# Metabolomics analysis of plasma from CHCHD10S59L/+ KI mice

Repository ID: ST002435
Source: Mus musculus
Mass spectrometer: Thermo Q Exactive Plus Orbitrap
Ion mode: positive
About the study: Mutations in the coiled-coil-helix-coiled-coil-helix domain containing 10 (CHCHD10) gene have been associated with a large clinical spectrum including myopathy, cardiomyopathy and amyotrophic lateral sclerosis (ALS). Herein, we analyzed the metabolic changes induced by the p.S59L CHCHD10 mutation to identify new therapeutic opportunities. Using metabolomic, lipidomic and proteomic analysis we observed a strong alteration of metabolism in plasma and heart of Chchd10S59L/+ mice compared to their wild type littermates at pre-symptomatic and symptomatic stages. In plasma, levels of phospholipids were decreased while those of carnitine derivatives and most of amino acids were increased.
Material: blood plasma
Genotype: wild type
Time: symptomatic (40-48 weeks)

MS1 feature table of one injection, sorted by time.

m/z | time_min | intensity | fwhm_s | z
271.202 | 2.40 | 7.4e5 | 15 | 1
230.139 | 2.40 | 6.5e5 | 7 | -
208.070 | 2.40 | 6.1e5 | 7 | -
99.117 | 2.40 | 5.9e5 | 10 | -
237.088 | 2.40 | 4.1e5 | 4 | -
206.074 | 2.41 | 1.8e6 | 7 | -
85.102 | 2.41 | 1.1e6 | 23 | -
298.115 | 2.41 | 8.6e5 | 5 | -
146.981 | 2.41 | 5.6e5 | 14 | -
246.098 | 2.41 | 2.3e5 | 5 | -
180.066 | 2.41 | 1.0e6 | 7 | -
182.063 | 2.41 | 3.0e5 | 7 | -
154.967 | 2.41 | 2.5e5 | 13 | -
257.114 | 2.42 | 4.6e5 | 5 | -
219.027 | 2.42 | 4.3e5 | 13 | -
222.069 | 2.42 | 4.1e5 | 5 | -
624.877 | 2.42 | 3.0e5 | 5 | -
304.285 | 2.42 | 2.9e5 | 13 | -
83.086 | 2.42 | 2.6e5 | 12 | -
287.161 | 2.42 | 2.6e5 | 6 | -
232.118 | 2.42 | 2.3e5 | 5 | -
244.080 | 2.42 | 1.2e6 | 11 | -
230.248 | 2.42 | 8.8e5 | 7 | 1
578.871 | 2.42 | 8.7e5 | 7 | 1
504.835 | 2.42 | 7.1e5 | 22 | 1
486.824 | 2.42 | 6.9e5 | 22 | 1
528.345 | 2.42 | 4.5e5 | 5 | -
162.055 | 2.42 | 3.2e5 | 4 | -
398.101 | 2.42 | 3.2e5 | 5 | -
195.993 | 2.42 | 2.8e5 | 12 | -
204.057 | 2.43 | 1.3e6 | 12 | -
233.983 | 2.43 | 8.3e5 | 14 | -
235.072 | 2.43 | 5.2e5 | 5 | -
205.062 | 2.43 | 3.4e5 | 4 | -
115.054 | 2.43 | 2.7e5 | 7 | -
383.117 | 2.43 | 2.6e5 | 6 | -
151.031 | 2.43 | 3.2e5 | 6 | -
138.092 | 2.43 | 3.0e5 | 5 | -
449.791 | 2.43 | 2.6e5 | 4 | -
217.061 | 2.44 | 6.5e5 | 4 | -
423.432 | 2.44 | 4.2e5 | 4 | -
141.010 | 2.44 | 2.4e5 | 8 | -
205.057 | 2.44 | 2.3e5 | 6 | -
224.119 | 2.44 | 6.9e5 | 2 | -
141.984 | 2.44 | 2.5e5 | 33 | -
484.829 | 2.44 | 2.4e5 | 17 | -
83.061 | 2.45 | 1.1e6 | 2 | -
256.074 | 2.45 | 8.4e5 | 7 | 1
315.192 | 2.45 | 8.2e5 | 5 | -
172.957 | 2.45 | 5.2e5 | 11 | -
174.957 | 2.45 | 2.3e5 | 9 | -
279.092 | 2.45 | 3.1e5 | 5 | -
389.103 | 2.45 | 2.9e5 | 5 | -
154.991 | 2.45 | 2.5e5 | 8 | -
145.050 | 2.46 | 1.4e6 | 3 | -
244.264 | 2.47 | 7.2e5 | 17 | 1
163.060 | 2.47 | 5.6e5 | 8 | -
127.039 | 2.47 | 5.4e5 | 9 | -
131.930 | 2.47 | 2.8e5 | 6 | -
410.052 | 2.48 | 4.6e5 | 8 | -
113.964 | 2.48 | 4.0e5 | 11 | -
291.244 | 2.49 | 6.3e5 | 12 | -
414.047 | 2.49 | 4.3e5 | 9 | -
373.108 | 2.49 | 3.7e5 | 6 | -
145.050 | 2.49 | 1.6e6 | 6 | 1
85.029 | 2.49 | 1.8e6 | 8 | 1
294.004 | 2.50 | 1.5e6 | 10 | -
275.994 | 2.50 | 4.5e5 | 10 | -
262.979 | 2.50 | 7.3e5 | 5 | -
403.206 | 2.50 | 5.0e5 | 13 | 1
221.165 | 2.50 | 3.7e5 | 9 | -
98.513 | 2.50 | 2.5e5 | 5 | -
97.029 | 2.51 | 7.8e5 | 8 | -
69.034 | 2.51 | 2.3e5 | 8 | -
383.146 | 2.51 | 3.9e5 | 5 | -
402.016 | 2.51 | 3.4e5 | 5 | -
406.012 | 2.51 | 2.3e5 | 4 | -
404.017 | 2.52 | 5.0e5 | 5 | -
109.029 | 2.52 | 2.8e5 | 8 | -
142.050 | 2.52 | 2.5e5 | 9 | -
258.182 | 2.53 | 1.1e6 | 9 | -
126.022 | 2.53 | 2.8e5 | 4 | -
271.166 | 2.53 | 3.8e5 | 6 | -
241.174 | 2.53 | 3.6e5 | 8 | -
138.050 | 2.53 | 2.6e5 | 6 | -
143.118 | 2.54 | 2.8e5 | 6 | -
186.124 | 2.54 | 2.7e5 | 6 | -
223.145 | 2.55 | 3.8e5 | 9 | -
467.803 | 2.56 | 3.3e5 | 34 | -
130.050 | 2.56 | 2.7e5 | 6 | -
200.056 | 2.56 | 2.7e5 | 4 | -
490.819 | 2.56 | 1.6e6 | 148 | -
212.140 | 2.56 | 4.9e5 | 5 | -
213.124 | 2.56 | 3.4e5 | 6 | -
230.151 | 2.57 | 1.0e6 | 5 | -
238.094 | 2.57 | 7.8e5 | 3 | -
217.082 | 2.57 | 5.5e5 | 4 | -
199.181 | 2.57 | 5.3e5 | 11 | -
361.195 | 2.57 | 3.3e5 | 13 | 1
187.145 | 2.57 | 6.6e5 | 7 | 1
311.159 | 2.57 | 2.7e5 | 5 | -
271.093 | 2.58 | 2.9e5 | 3 | -
242.187 | 2.58 | 3.4e5 | 8 | -
239.064 | 2.58 | 5.5e5 | 3 | -
181.053 | 2.58 | 3.8e5 | 5 | -
395.401 | 2.59 | 5.8e5 | 6 | 1
236.138 | 2.59 | 2.9e5 | 4 | -
364.122 | 2.59 | 1.1e6 | 5 | 1
257.075 | 2.59 | 8.5e5 | 3 | 1
241.082 | 2.59 | 6.1e5 | 4 | -
416.202 | 2.59 | 4.7e5 | 3 | -
270.143 | 2.59 | 3.1e5 | 2 | -
136.062 | 2.60 | 1.4e6 | 6 | 1
224.079 | 2.60 | 4.4e5 | 3 | -
80.050 | 2.60 | 2.9e5 | 25 | -
254.148 | 2.60 | 2.9e5 | 2 | -
428.219 | 2.60 | 2.6e5 | 6 | -
273.049 | 2.60 | 2.6e5 | 2 | -
212.165 | 2.61 | 6.2e5 | 11 | 1
363.211 | 2.61 | 3.8e5 | 10 | -
617.387 | 2.61 | 2.8e5 | 6 | 1
316.322 | 2.62 | 4.7e5 | 11 | -
417.381 | 2.62 | 3.1e5 | 6 | 1
172.206 | 2.64 | 1.0e6 | 11 | -
184.206 | 2.65 | 2.7e5 | 13 | -
431.238 | 2.66 | 5.2e5 | 14 | 1
255.098 | 2.66 | 4.7e5 | 8 | -
295.133 | 2.66 | 1.1e6 | 7 | 1
142.123 | 2.66 | 3.3e5 | 10 | -
256.092 | 2.66 | 1.1e6 | 8 | -
112.051 | 2.66 | 8.7e5 | 7 | -
139.076 | 2.66 | 2.8e5 | 8 | -
158.191 | 2.66 | 2.5e5 | 13 | -
405.222 | 2.67 | 4.0e5 | 14 | 1
253.264 | 2.67 | 3.2e5 | 14 | -
156.102 | 2.68 | 8.5e5 | 7 | 1
430.390 | 2.68 | 4.4e5 | 16 | 1
238.156 | 2.68 | 2.8e5 | 7 | -
345.232 | 2.68 | 2.4e5 | 7 | -
325.249 | 2.69 | 1.3e6 | 1 | 1
216.124 | 2.69 | 1.2e6 | 8 | -
296.259 | 2.69 | 7.8e5 | 1 | 1
188.129 | 2.69 | 3.4e5 | 3 | -
124.113 | 2.69 | 2.6e5 | 8 | -
163.087 | 2.70 | 9.4e5 | 8 | -
284.332 | 2.70 | 9.9e5 | 14 | -
186.077 | 2.70 | 2.5e5 | 14 | -
344.229 | 2.71 | 1.5e6 | 7 | -
414.338 | 2.71 | 6.6e5 | 15 | 1
138.055 | 2.71 | 4.3e5 | 11 | -
327.202 | 2.71 | 6.3e5 | 7 | 1
335.197 | 2.72 | 3.8e5 | 6 | 1
314.197 | 2.72 | 3.1e5 | 11 | -
285.335 | 2.72 | 2.4e5 | 15 | -
204.087 | 2.72 | 6.1e5 | 15 | 1
533.327 | 2.74 | 7.5e5 | 12 | -
498.290 | 2.74 | 2.8e5 | 11 | -
146.060 | 2.74 | 3.3e5 | 10 | -
390.338 | 2.75 | 8.7e5 | 15 | 1
370.369 | 2.76 | 6.1e5 | 15 | 1
180.087 | 2.77 | 6.2e5 | 2 | -
364.122 | 2.77 | 5.5e5 | 2 | -
528.345 | 2.77 | 2.9e5 | 4 | 1
231.134 | 2.77 | 2.8e5 | 4 | -
516.300 | 2.78 | 3.2e5 | 11 | -
301.177 | 2.78 | 4.9e5 | 6 | 1
447.232 | 2.78 | 4.7e5 | 15 | 1
628.540 | 2.79 | 1.7e6 | 14 | 1
368.354 | 2.79 | 3.6e5 | 14 | -
209.102 | 2.80 | 2.7e5 | 4 | -
626.525 | 2.80 | 2.5e5 | 7 | -
130.159 | 2.81 | 1.8e6 | 12 | -
169.076 | 2.81 | 1.1e6 | 10 | -
268.151 | 2.81 | 3.7e5 | 6 | -
625.521 | 2.82 | 4.6e5 | 11 | -
185.165 | 2.82 | 2.4e5 | 8 | -
223.093 | 2.83 | 7.0e5 | 6 | -
402.359 | 2.83 | 6.0e5 | 16 | -
530.342 | 2.83 | 4.2e5 | 19 | -
222.098 | 2.83 | 2.5e5 | 15 | -
226.155 | 2.84 | 4.5e5 | 7 | -
319.275 | 2.84 | 2.6e5 | 12 | -
244.166 | 2.85 | 2.5e5 | 9 | -
83.061 | 2.86 | 1.7e6 | 27 | -
427.118 | 2.86 | 1.3e6 | 7 | 1
387.175 | 2.86 | 4.2e5 | 13 | -
296.259 | 2.86 | 4.5e5 | 2 | -
375.211 | 2.86 | 3.1e5 | 1 | -
180.087 | 2.86 | 6.9e5 | 2 | -
364.122 | 2.86 | 6.3e5 | 4 | -
256.074 | 2.86 | 6.2e5 | 8 | 1
145.050 | 2.86 | 2.7e5 | 1 | -
639.400 | 2.87 | 2.7e5 | 18 | -
170.073 | 2.87 | 2.6e5 | 7 | -
176.071 | 2.87 | 2.4e5 | 8 | -
179.026 | 2.87 | 4.5e5 | 8 | -
138.995 | 2.88 | 1.0e6 | 8 | -
181.042 | 2.88 | 5.6e5 | 8 | 1
140.992 | 2.88 | 3.4e5 | 8 | -
127.013 | 2.88 | 2.4e5 | 4 | -
600.509 | 2.89 | 4.2e5 | 14 | -
163.031 | 2.89 | 1.4e6 | 8 | -
225.050 | 2.89 | 1.4e6 | 8 | 1
207.039 | 2.90 | 1.4e6 | 8 | -
188.129 | 2.90 | 3.7e5 | 1 | -
375.175 | 2.90 | 3.5e5 | 14 | -
141.070 | 2.90 | 3.0e5 | 7 | -
342.338 | 2.90 | 1.1e6 | 14 | -
206.045 | 2.90 | 5.3e5 | 8 | -
599.505 | 2.91 | 9.6e5 | 16 | -
165.028 | 2.91 | 4.8e5 | 7 | -
128.063 | 2.91 | 3.2e5 | 9 | -
112.051 | 2.91 | 1.0e6 | 7 | -
257.304 | 2.93 | 7.8e5 | 13 | -
258.109 | 2.93 | 2.4e5 | 6 | -
639.902 | 2.93 | 2.9e5 | 9 | -
367.341 | 2.95 | 3.6e5 | 14 | -
74.097 | 2.95 | 1.5e6 | 36 | -
389.190 | 2.95 | 5.6e5 | 13 | -
275.161 | 2.96 | 5.6e5 | 5 | 1
217.119 | 2.96 | 3.6e5 | 6 | -
112.076 | 2.97 | 6.8e5 | 66 | -
83.061 | 2.97 | 1.1e6 | 6 | -
165.103 | 2.98 | 3.4e5 | 7 | -
366.338 | 2.99 | 1.4e6 | 14 | -
238.063 | 2.99 | 2.6e5 | 8 | -
166.073 | 3.00 | 1.0e6 | 6 | -
258.117 | 3.00 | 3.3e5 | 7 | -
343.341 | 3.00 | 2.7e5 | 13 | -
127.073 | 3.00 | 8.4e5 | 5 | -
141.959 | 3.02 | 4.0e5 | 64 | -
587.368 | 3.02 | 2.7e5 | 6 | 2
412.145 | 3.03 | 3.3e5 | 9 | 1
604.540 | 3.03 | 2.4e5 | 15 | -
74.061 | 3.05 | 6.8e5 | 7 | -
111.045 | 3.05 | 4.3e5 | 7 | -
190.050 | 3.05 | 3.8e5 | 7 | -
562.306 | 3.05 | 1.5e6 | 10 | 1
388.255 | 3.06 | 1.6e6 | 8 | 1
61.041 | 3.06 | 1.3e6 | 2 | -
83.061 | 3.06 | 1.2e6 | 2 | 1
115.055 | 3.06 | 8.7e5 | 11 | -
153.028 | 3.06 | 7.5e5 | 8 | -
603.537 | 3.06 | 5.5e5 | 24 | -
116.062 | 3.06 | 3.5e5 | 3 | -
207.039 | 3.07 | 9.3e5 | 7 | -
407.201 | 3.07 | 8.9e5 | 9 | -
601.521 | 3.07 | 3.7e5 | 22 | -
141.070 | 3.07 | 3.7e5 | 6 | -
142.078 | 3.07 | 7.4e5 | 7 | -
364.122 | 3.07 | 3.8e5 | 2 | -
117.070 | 3.08 | 6.3e5 | 4 | -
226.100 | 3.08 | 3.0e5 | 11 | -
152.035 | 3.08 | 2.4e5 | 7 | -
223.072 | 3.08 | 3.8e5 | 6 | -
196.061 | 3.08 | 1.2e6 | 7 | -
224.066 | 3.08 | 9.2e5 | 6 | -
209.073 | 3.09 | 5.3e5 | 9 | -
206.045 | 3.09 | 4.1e5 | 7 | -
215.176 | 3.09 | 2.4e5 | 3 | -
179.044 | 3.09 | 1.3e6 | 6 | -
117.070 | 3.10 | 4.9e5 | 2 | -
619.862 | 3.10 | 3.5e5 | 5 | 1
84.045 | 3.10 | 3.2e5 | 5 | -
130.050 | 3.11 | 1.0e6 | 4 | -
156.102 | 3.12 | 4.1e5 | 9 | -
408.205 | 3.12 | 2.6e5 | 4 | -
61.041 | 3.12 | 1.3e6 | 4 | -
202.108 | 3.12 | 8.6e5 | 7 | -
128.062 | 3.12 | 2.8e5 | 1 | -
133.106 | 3.12 | 2.3e5 | 20 | -
331.187 | 3.13 | 3.8e5 | 7 | -
435.396 | 3.13 | 8.8e5 | 5 | 1
213.160 | 3.13 | 8.5e5 | 8 | -
327.009 | 3.13 | 2.6e5 | 137 | -
177.096 | 3.13 | 2.4e5 | 113 | -
238.006 | 3.14 | 5.2e5 | 3 | -
139.076 | 3.14 | 2.6e5 | 7 | -
239.149 | 3.14 | 2.4e5 | 36 | -
335.143 | 3.14 | 9.7e5 | 10 | -
347.143 | 3.14 | 5.4e5 | 10 | -
576.508 | 3.14 | 3.2e5 | 4 | -
312.120 | 3.14 | 3.0e5 | 5 | -
119.086 | 3.14 | 3.0e5 | 9 | -
86.061 | 3.15 | 1.5e6 | 8 | -
74.097 | 3.15 | 1.4e6 | 2 | -
228.269 | 3.15 | 9.4e5 | 11 | -
128.016 | 3.15 | 4.8e5 | 9 | -
116.062 | 3.15 | 3.9e5 | 3 | -
215.085 | 3.15 | 3.7e5 | 42 | -
180.102 | 3.15 | 3.5e5 | 7 | -
240.193 | 3.15 | 3.2e5 | 6 | -
242.085 | 3.15 | 2.6e5 | 3 | -
210.058 | 3.16 | 6.8e5 | 9 | -
508.829 | 3.16 | 6.4e5 | 114 | -
350.154 | 3.16 | 2.4e5 | 7 | -
215.153 | 3.16 | 2.4e5 | 3 | -
274.188 | 3.16 | 1.7e6 | 8 | 1
197.129 | 3.16 | 1.2e6 | 9 | -
137.096 | 3.16 | 6.6e5 | 7 | -
165.047 | 3.16 | 4.7e5 | 5 | -
129.070 | 3.16 | 3.1e5 | 8 | -
353.208 | 3.16 | 2.5e5 | 6 | -
163.031 | 3.17 | 1.1e6 | 9 | -
166.042 | 3.17 | 9.8e5 | 9 | -
150.059 | 3.17 | 9.7e5 | 5 | -
575.505 | 3.17 | 6.4e5 | 10 | -
312.144 | 3.17 | 2.7e5 | 8 | -
166.123 | 3.17 | 2.5e5 | 6 | -
215.159 | 3.17 | 1.6e6 | 8 | -
165.010 | 3.17 | 5.6e5 | 10 | -
661.914 | 3.17 | 3.8e5 | 4 | -
181.060 | 3.18 | 1.7e6 | 9 | -
128.062 | 3.18 | 3.9e5 | 6 | -
191.044 | 3.18 | 2.9e5 | 7 | -
114.092 | 3.18 | 7.7e5 | 83 | -
174.059 | 3.18 | 2.5e5 | 33 | -
170.118 | 3.19 | 1.2e6 | 1 | -
152.026 | 3.19 | 9.9e5 | 8 | -
364.122 | 3.19 | 8.8e5 | 3 | -
325.249 | 3.19 | 8.2e5 | 1 | -
180.087 | 3.19 | 7.6e5 | 1 | -
180.066 | 3.19 | 7.1e5 | 10 | -
661.413 | 3.19 | 4.9e5 | 10 | -
116.062 | 3.19 | 4.9e5 | 2 | -
165.028 | 3.19 | 4.2e5 | 8 | -
296.259 | 3.19 | 3.2e5 | 2 | -
160.061 | 3.19 | 2.9e5 | 8 | -
124.040 | 3.19 | 2.4e5 | 8 | -
194.118 | 3.20 | 6.8e5 | 215 | -
189.047 | 3.20 | 7.9e5 | 8 | -
61.041 | 3.20 | 1.4e6 | 9 | -
238.003 | 3.20 | 1.1e6 | 6 | -
104.071 | 3.20 | 4.1e5 | 3 | -
168.039 | 3.20 | 3.6e5 | 9 | -
239.998 | 3.20 | 3.4e5 | 6 | -
167.007 | 3.20 | 2.3e5 | 6 | -
207.106 | 3.21 | 4.4e5 | 244 | -
141.010 | 3.21 | 3.2e5 | 10 | -
231.134 | 3.21 | 6.7e5 | 5 | -
150.059 | 3.21 | 4.7e5 | 3 | -
192.139 | 3.21 | 3.4e5 | 3 | -
297.173 | 3.21 | 3.1e5 | 8 | -
389.154 | 3.21 | 2.4e5 | 9 | -
280.264 | 3.21 | 2.4e5 | 5 | -
141.959 | 3.22 | 4.9e5 | 113 | -
151.031 | 3.22 | 4.4e5 | 2 | -
164.144 | 3.22 | 2.9e5 | 2 | -
329.006 | 3.22 | 2.8e5 | 4 | -
111.092 | 3.22 | 2.8e5 | 13 | -
119.090 | 3.22 | 2.5e5 | 212 | -
126.019 | 3.22 | 1.6e6 | 9 | -
167.044 | 3.23 | 2.4e5 | 2 | -
149.024 | 3.24 | 5.2e5 | 74 | -
117.074 | 3.24 | 2.6e5 | 11 | -
283.283 | 3.24 | 2.6e5 | 5 | -
182.063 | 3.25 | 2.4e5 | 7 | -
180.112 | 3.25 | 2.3e5 | 6 | -
151.116 | 3.25 | 1.0e6 | 169 | -
238.198 | 3.25 | 9.1e5 | 5 | -
237.998 | 3.25 | 3.6e5 | 1 | -
344.183 | 3.25 | 3.1e5 | 7 | -
240.196 | 3.25 | 3.1e5 | 5 | -
240.058 | 3.26 | 6.7e5 | 3 | -
488.824 | 3.26 | 4.2e5 | 95 | -
239.065 | 3.26 | 3.2e5 | 2 | -
484.829 | 3.26 | 2.5e5 | 6 | -
296.259 | 3.26 | 2.4e5 | 4 | -
60.045 | 3.27 | 5.3e5 | 2 | -
151.097 | 3.27 | 3.4e5 | 147 | -
254.095 | 3.28 | 4.7e5 | 11 | -
83.061 | 3.29 | 1.5e6 | 13 | 1
238.001 | 3.29 | 4.0e5 | 3 | -
139.988 | 3.29 | 3.9e5 | 88 | -
491.820 | 3.29 | 3.7e5 | 145 | -
303.117 | 3.29 | 1.5e6 | 9 | 1
169.978 | 3.29 | 2.4e5 | 14 | -
307.139 | 3.29 | 2.3e5 | 7 | -
307.128 | 3.29 | 6.2e5 | 9 | -
149.101 | 3.30 | 9.0e5 | 246 | -
74.061 | 3.30 | 7.9e5 | 46 | -
253.119 | 3.30 | 3.6e5 | 11 | -
507.846 | 3.30 | 2.8e5 | 45 | -
155.107 | 3.32 | 4.3e5 | 41 | -
174.055 | 3.32 | 4.2e5 | 34 | -
200.238 | 3.33 | 2.7e5 | 9 | 1
227.176 | 3.35 | 3.0e5 | 9 | -
174.077 | 3.36 | 9.1e5 | 18 | -
149.108 | 3.36 | 3.0e5 | 9 | -
258.071 | 3.36 | 2.6e5 | 7 | -
256.074 | 3.38 | 8.7e5 | 8 | 1
245.096 | 3.39 | 2.9e5 | 7 | -
368.275 | 3.39 | 2.6e5 | 10 | -
120.066 | 3.40 | 3.4e5 | 16 | -
367.271 | 3.40 | 1.2e6 | 11 | -
263.122 | 3.40 | 3.9e5 | 10 | -
277.138 | 3.40 | 3.3e5 | 10 | -
244.093 | 3.41 | 1.3e6 | 7 | -
359.143 | 3.42 | 1.7e6 | 10 | -
487.180 | 3.42 | 4.5e5 | 5 | -
